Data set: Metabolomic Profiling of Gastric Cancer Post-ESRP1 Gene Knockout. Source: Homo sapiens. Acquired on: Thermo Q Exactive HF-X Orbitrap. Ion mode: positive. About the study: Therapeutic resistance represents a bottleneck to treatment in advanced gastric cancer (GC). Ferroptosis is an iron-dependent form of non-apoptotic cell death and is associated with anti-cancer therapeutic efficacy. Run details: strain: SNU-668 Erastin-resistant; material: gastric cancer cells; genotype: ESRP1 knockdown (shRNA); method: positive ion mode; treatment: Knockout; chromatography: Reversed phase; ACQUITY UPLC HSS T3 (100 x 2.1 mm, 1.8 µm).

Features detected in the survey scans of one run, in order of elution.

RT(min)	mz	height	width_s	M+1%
3.37	94.0654	1.1e6	8	-
3.37	95.0493	1.1e6	5	-
3.38	384.1973	1.0e6	3	65
3.38	745.4176	8.0e5	3	-
3.39	102.0916	9.7e6	6	-
3.39	396.7207	1.8e6	4	40
3.39	190.0894	1.2e6	5	-
3.39	432.2793	1.0e6	3	-
3.39	373.2126	1.0e6	3	47
3.40	245.1855	3.3e6	3	15
3.41	84.0952	1.8e6	4	-
3.42	84.0851	8.0e5	8	-
3.43	73.5323	1.3e7	9	-
3.43	102.0916	9.3e6	5	-
3.43	194.0809	8.9e6	4	10
3.43	216.0627	9.4e5	3	-
3.44	85.0847	1.3e7	3	-
3.44	95.0442	6.1e6	8	-
3.44	119.0856	1.7e6	65	-
3.44	262.0554	1.4e6	4	-
3.44	74.0329	1.6e6	3	-
3.46	396.1756	1.4e6	3	-
3.46	378.1658	8.1e5	4	-
3.48	114.0735	9.4e6	7	-
3.48	100.0247	9.2e6	4	-
3.48	82.0142	7.7e6	2	4
3.48	95.0442	5.8e6	3	-
3.48	84.0670	1.9e6	6	-
3.48	85.0846	1.4e7	2	-
3.48	73.5323	1.3e7	6	-
3.48	88.0761	6.4e6	6	-
3.49	84.0950	2.0e6	7	-
3.50	118.0350	1.3e6	26	-
3.51	74.0328	2.0e6	4	-
3.51	219.1126	1.4e6	3	-
3.51	202.0860	1.0e6	4	-
3.51	554.5878	9.6e5	4	83
3.51	346.1965	3.2e6	3	18
3.51	84.0782	1.9e6	12	-
3.51	187.1439	1.0e6	4	-
3.51	187.1076	1.0e6	3	-
3.51	209.1646	9.7e5	8	-
3.52	322.2482	9.3e6	4	14
3.52	202.1315	2.1e6	6	31
3.52	146.0297	1.8e6	180	-
3.52	95.0494	9.4e5	46	-
3.53	398.2045	2.7e6	7	28
3.53	425.2234	1.4e6	8	-
3.53	357.2850	1.3e6	4	-
3.54	385.3164	7.0e6	6	21
3.54	378.2145	2.3e6	7	23
3.54	408.2336	1.4e6	4	-
3.55	458.2417	1.8e6	3	42
3.55	94.0654	1.2e6	6	-
3.55	476.3057	1.1e6	3	-
3.55	102.0917	1.3e7	8	-
3.55	95.0442	6.5e6	2	-
3.56	103.1120	1.0e7	15	-
3.57	82.0143	8.2e6	4	-
3.57	170.0628	7.8e5	5	-
3.58	114.0736	8.9e6	4	-
3.58	95.0442	6.7e6	2	-
3.58	88.0761	6.3e6	6	-
3.58	71.0296	2.1e6	63	-
3.58	322.1756	1.3e6	3	-
3.59	214.0626	4.5e6	3	-
3.59	216.0596	1.5e6	3	-
3.59	74.0328	2.1e6	8	-
3.60	245.1856	1.4e6	4	-
3.62	335.1052	1.2e7	3	16
3.62	103.1120	8.1e6	2	-
3.62	95.0442	6.8e6	2	-
3.64	88.0761	6.2e6	4	-
3.65	132.1019	1.1e7	22	-
3.65	103.1120	8.1e6	4	-
3.65	83.0608	3.2e6	14	-
3.66	100.0247	1.0e7	12	-
3.66	639.8549	1.7e6	3	71
3.66	83.5364	8.8e6	10	-
3.67	114.0735	9.0e6	7	5
3.67	82.0142	8.5e6	8	-
3.67	84.0781	1.9e6	8	-
3.67	115.0731	7.8e5	91	-
3.68	81.0704	3.0e6	51	-
3.68	243.1335	9.2e5	3	-
3.69	84.0953	1.9e6	4	-
3.69	172.0700	8.8e5	40	-
3.69	520.3318	8.6e5	3	-
3.70	437.8633	1.4e6	5	81
3.71	103.1120	8.0e6	4	-
3.71	130.0168	4.2e6	63	-
3.71	506.5817	1.1e6	2	-
3.73	95.0442	7.2e6	7	-
3.73	94.0653	1.0e6	2	-
3.74	464.2507	1.3e6	3	43
3.75	777.8842	6.6e6	7	10
3.76	74.0328	2.2e6	11	-
3.77	95.0442	9.0e6	4	-
3.77	777.6335	4.6e6	6	130
3.77	783.3758	1.5e6	6	68
3.77	530.2610	9.3e5	4	87
3.77	778.3856	3.6e6	6	-
3.77	86.0968	3.1e6	2	-
3.77	783.1257	1.1e6	5	131
3.77	1036.8421	9.5e5	6	-
3.78	103.1120	8.8e6	6	-
3.78	467.3215	1.4e6	4	28
3.79	417.2332	8.1e5	3	-
3.80	100.0247	1.0e7	10	-
3.80	114.0735	9.8e6	9	5
3.80	124.0411	2.1e6	8	-
3.80	626.9015	8.0e5	6	-
3.80	82.0143	8.4e6	4	-
3.80	94.0654	1.3e6	5	-
3.82	83.0392	7.6e6	26	-
3.83	85.0847	1.4e7	3	-
3.83	94.5458	6.3e6	42	-
3.83	88.0761	5.9e6	10	-
3.84	279.1694	7.7e5	3	-
3.84	83.0608	3.0e6	16	-
3.84	94.5439	1.1e6	8	-
3.85	763.5652	8.5e5	11	-
3.87	948.4644	2.0e6	9	59
3.87	763.1663	8.4e5	3	-
3.87	759.1724	2.3e6	9	-
3.87	758.7722	2.1e6	10	20
3.87	758.5717	1.2e6	8	-
3.88	102.0916	1.2e7	2	-
3.88	74.0330	2.5e6	6	-
3.88	948.2148	2.0e6	9	30
3.88	594.1060	1.6e6	5	-
3.88	763.3655	9.7e5	7	-
3.89	103.1120	7.8e6	4	-
3.90	100.0247	1.0e7	5	-
3.90	82.0143	8.4e6	7	-
3.90	95.0442	8.3e6	7	-
3.90	118.0350	1.4e6	12	-
3.90	695.0379	9.7e5	4	109
3.90	953.9560	8.1e5	7	-
3.91	759.3722	1.4e6	9	-
3.91	948.7158	1.3e6	9	-
3.91	594.5069	8.5e5	6	-
3.91	759.5723	7.7e5	8	-
3.91	758.9725	2.7e6	10	-
3.91	947.9631	9.9e5	7	-
3.93	86.0969	3.2e6	3	-
3.94	103.1120	7.7e6	2	-
3.94	374.2276	1.6e6	3	-
3.94	198.1275	1.3e6	6	-
3.94	74.0328	2.3e6	5	-
3.95	90.5263	3.3e6	96	-
3.96	742.3802	1.0e6	6	-
3.96	736.1635	8.3e5	10	-
3.96	345.1876	7.9e5	5	-
3.97	100.0247	1.1e7	3	-
3.97	102.0917	1.0e7	7	-
3.97	81.0533	2.1e6	38	-
3.97	281.1952	1.5e6	13	-
3.97	303.1772	1.4e6	9	-
3.98	114.0735	8.9e6	3	-
3.98	82.0143	9.4e6	8	-
3.99	74.0329	2.5e6	6	-
3.99	736.3632	7.8e5	14	-
4.00	104.0623	1.1e6	2	-
4.00	736.5638	7.9e5	7	-
4.01	114.0735	9.4e6	2	-
4.02	919.7018	9.4e5	6	-
4.02	172.1330	2.6e6	11	13
4.02	84.0951	2.0e6	5	-
4.02	919.9520	8.6e5	9	-
4.03	170.1173	2.4e6	3	-
4.03	188.1279	1.8e6	3	-
4.03	142.1225	1.5e6	4	-
4.03	742.6305	7.8e5	9	-
4.04	302.2067	1.0e6	3	-
4.05	114.0735	8.7e6	2	-
4.05	84.0958	2.1e6	3	-
4.06	74.0328	2.6e6	4	-
4.06	94.0654	1.3e6	9	-
4.07	102.0916	1.2e7	6	-
4.07	593.9052	1.9e6	5	-
4.07	594.3063	1.1e6	8	-
4.08	132.1018	9.2e6	15	-
4.08	84.0669	2.3e6	6	-
4.09	289.1571	2.3e6	4	-
4.09	279.1696	2.0e6	4	17
4.09	593.7046	1.0e6	20	-
4.09	741.8785	8.5e5	6	-
4.09	95.0442	1.1e7	12	-
4.09	114.0735	9.0e6	4	6
4.09	102.0222	2.0e6	91	-
4.09	742.1298	9.6e5	9	-
4.10	511.2885	3.3e6	4	31
4.10	538.3070	1.3e6	3	36
4.10	227.6768	8.2e5	5	-
4.11	475.3245	1.3e7	4	25
4.11	100.0247	1.2e7	19	-
4.11	103.1120	8.2e6	10	-
4.11	238.1596	5.4e6	4	45
4.11	74.0328	2.4e6	4	-
